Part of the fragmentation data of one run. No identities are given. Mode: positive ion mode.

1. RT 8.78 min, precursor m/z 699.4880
1. 120.969	13
2. 369.348	23
3. 579.536	262
4. 601.518	251
5. 601.547	17
6. 699.494	999

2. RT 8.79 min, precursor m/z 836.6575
1. 184.072	24
2. 217.016	33
3. 361.274	115
4. 476.387	121
5. 642.614	174
6. 653.602	62
7. 695.633	62
8. 777.596	45
9. 793.581	12
10. 836.652	999

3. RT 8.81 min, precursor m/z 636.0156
1. 265.285	56
2. 266.270	42
3. 339.885	242
4. 355.875	109
5. 371.877	89
6. 441.986	999
7. 617.648	86
8. 617.998	880

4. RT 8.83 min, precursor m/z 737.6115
1. 179.005	47
2. 180.006	44
3. 194.998	64
4. 418.337	188
5. 432.278	119
6. 432.305	46
7. 579.521	62
8. 579.541	49
9. 702.569	500
10. 737.614	999

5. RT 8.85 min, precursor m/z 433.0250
1. 217.017	90
2. 238.999	999
3. 268.870	62
4. 433.026	330

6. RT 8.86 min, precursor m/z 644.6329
1. 250.254	23
2. 262.253	167
3. 262.266	30
4. 264.264	20
5. 280.264	10
6. 354.371	53
7. 609.574	162
8. 620.616	31
9. 626.611	78
10. 644.641	999

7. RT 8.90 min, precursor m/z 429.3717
1. 116.968	60
2. 156.999	87
3. 165.091	488
4. 193.023	259
5. 195.035	134
6. 235.067	327
7. 268.946	44
8. 329.006	87
9. 371.052	308
10. 429.369	999

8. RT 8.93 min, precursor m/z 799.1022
1. 217.018	503
2. 264.271	53
3. 411.046	999
4. 587.056	111
5. 605.074	286
6. 781.085	48
7. 799.101	119

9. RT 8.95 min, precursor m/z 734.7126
1. 59.072	92
2. 184.072	999
3. 263.244	70
4. 435.348	136
5. 437.346	136
6. 609.261	54
7. 734.718	983

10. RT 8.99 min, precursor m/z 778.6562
1. 221.048	249
2. 461.292	61
3. 473.330	300
4. 491.339	69
5. 710.386	139
6. 725.610	89
7. 743.621	999
8. 761.616	56
9. 761.636	83
10. 778.657	845

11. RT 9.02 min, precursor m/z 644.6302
1. 264.258	30
2. 644.627	999

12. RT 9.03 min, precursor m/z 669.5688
1. 264.267	93
2. 278.284	999
3. 296.292	131
4. 369.339	55
5. 369.358	183

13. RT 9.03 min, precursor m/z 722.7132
1. 59.063	140
2. 278.283	8
3. 369.349	17
4. 398.276	6
5. 646.646	34
6. 664.655	10
7. 720.414	15
8. 722.711	999

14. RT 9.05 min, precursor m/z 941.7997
1. 184.072	172
2. 661.492	9
3. 685.552	33
4. 747.635	8
5. 881.565	11
6. 923.744	8
7. 923.782	13
8. 938.718	8
9. 938.793	10
10. 941.796	999

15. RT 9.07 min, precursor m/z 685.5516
1. 317.208	81
2. 411.349	32
3. 412.355	30
4. 439.373	95
5. 439.410	27
6. 440.379	165
7. 467.415	123
8. 468.409	292
9. 496.453	29
10. 685.551	999

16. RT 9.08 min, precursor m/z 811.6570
1. 184.073	557
2. 185.076	71
3. 770.456	24
4. 811.659	999

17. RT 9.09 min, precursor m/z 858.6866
1. 116.969	70
2. 184.073	554
3. 195.035	999

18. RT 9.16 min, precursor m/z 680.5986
1. 161.132	102
2. 369.353	999
3. 407.343	98
4. 495.260	111
5. 580.502	200
6. 607.389	215
7. 662.596	128
8. 662.666	93
9. 663.449	610
10. 663.477	164

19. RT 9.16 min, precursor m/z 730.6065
1. 175.147	64
2. 184.073	217
3. 327.236	100
4. 337.281	38
5. 339.289	38
6. 369.352	674
7. 665.414	111
8. 695.455	54
9. 695.582	86
10. 730.599	999

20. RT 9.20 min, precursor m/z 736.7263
1. 179.001	229
2. 431.281	316
3. 439.381	383
4. 465.399	118
5. 519.443	466
6. 536.501	139
7. 547.477	125
8. 701.575	821
9. 719.591	287
10. 736.722	999

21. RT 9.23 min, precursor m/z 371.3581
1. 116.968	487
2. 134.980	67
3. 159.016	50
4. 184.856	64
5. 195.036	999
6. 268.950	103
7. 310.999	157
8. 329.010	365
9. 353.042	120
10. 371.359	501

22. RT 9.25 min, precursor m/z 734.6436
1. 69.049	197
2. 184.074	999
3. 369.349	252
4. 369.372	120
5. 437.394	196
6. 506.487	126
7. 639.304	189
8. 699.385	99
9. 699.646	248
10. 711.580	100

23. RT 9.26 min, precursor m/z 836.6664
1. 184.074	83
2. 517.427	50
3. 543.442	42
4. 625.520	50
5. 642.670	42
6. 653.595	45
7. 776.633	49
8. 777.587	44
9. 819.649	55
10. 836.665	999

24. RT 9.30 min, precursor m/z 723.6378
1. 59.065	125
2. 591.379	39
3. 663.454	94
4. 664.469	11
5. 688.656	11
6. 700.647	31
7. 700.682	35
8. 723.639	999

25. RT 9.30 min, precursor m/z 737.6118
1. 59.063	211
2. 370.352	213
3. 431.283	258
4. 432.284	459
5. 438.369	285
6. 579.530	646
7. 684.560	459
8. 702.575	999
9. 702.610	256
10. 720.582	228

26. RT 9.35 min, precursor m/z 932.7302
1. 337.274	24
2. 587.460	25
3. 613.486	36
4. 621.485	292
5. 623.506	192
6. 625.516	79
7. 633.448	17
8. 915.704	134
9. 915.754	22
10. 932.734	999

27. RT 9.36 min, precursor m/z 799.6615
1. 184.073	151
2. 217.016	35
3. 411.047	50
4. 502.390	29
5. 525.392	29
6. 526.394	76
7. 575.509	58
8. 576.504	98
9. 739.454	58
10. 799.663	999

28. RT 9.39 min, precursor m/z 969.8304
1. 184.074	159
2. 685.559	18
3. 713.595	16
4. 887.665	9
5. 909.700	14
6. 951.812	7
7. 969.832	999

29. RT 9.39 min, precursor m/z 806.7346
1. 184.073	582
2. 264.267	140
3. 502.500	143
4. 575.496	88
5. 623.483	57
6. 743.459	51
7. 746.623	55
8. 747.500	156
9. 804.024	53
10. 806.741	999

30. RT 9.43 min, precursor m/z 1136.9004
1. 195.037	55
2. 263.236	16
3. 403.246	24
4. 421.254	24
5. 423.271	23
6. 482.369	19
7. 557.386	30
8. 703.514	204
9. 1118.752	23
10. 1136.901	999

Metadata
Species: Homo sapiens
Material: plasma
Method: QTOF positive mode
Project: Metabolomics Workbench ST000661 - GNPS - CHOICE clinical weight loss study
